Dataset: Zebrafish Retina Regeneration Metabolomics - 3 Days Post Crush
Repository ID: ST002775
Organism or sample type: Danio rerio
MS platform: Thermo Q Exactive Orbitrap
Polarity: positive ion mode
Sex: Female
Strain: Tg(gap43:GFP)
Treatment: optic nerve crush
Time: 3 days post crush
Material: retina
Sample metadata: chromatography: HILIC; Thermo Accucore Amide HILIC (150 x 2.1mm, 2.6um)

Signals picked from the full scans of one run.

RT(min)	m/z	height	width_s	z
5.23	316.115	1.6e5	4	-
5.23	353.176	1.5e5	8	-
5.23	351.137	1.5e5	8	-
5.24	138.055	8.4e5	7	-
5.24	229.154	7.3e5	10	-
5.24	106.087	5.7e5	6	-
5.24	138.101	4.0e5	9	-
5.24	126.055	4.0e5	9	-
5.24	168.065	3.8e5	7	-
5.24	332.158	2.4e5	4	-
5.24	142.948	2.3e5	10	-
5.26	222.097	3.4e6	6	1
5.26	182.086	1.8e6	9	-
5.26	413.067	1.7e6	4	-
5.26	138.126	1.6e6	10	-
5.26	186.076	1.6e6	6	1
5.26	237.123	1.1e6	6	-
5.26	128.071	8.4e5	5	-
5.26	240.010	7.9e5	4	-
5.26	249.126	7.8e5	4	-
5.26	219.025	4.6e5	4	-
5.26	198.062	4.3e5	9	-
5.26	130.086	3.9e5	7	-
5.26	220.044	1.9e5	9	-
5.26	246.108	1.5e5	4	-
5.26	206.138	1.4e5	6	-
5.28	196.046	2.9e6	6	1
5.28	204.069	2.5e6	4	-
5.28	209.102	8.6e5	5	-
5.28	177.113	7.8e5	4	-
5.28	181.139	4.9e5	19	-
5.28	192.049	3.2e5	4	-
5.30	106.087	2.1e6	4	-
5.30	104.107	1.9e6	5	-
5.30	198.060	9.1e5	6	-
5.30	81.045	7.5e5	4	-
5.30	341.139	6.0e5	4	-
5.30	159.113	5.1e5	7	-
5.30	190.012	2.3e5	6	-
5.31	123.068	3.3e6	5	-
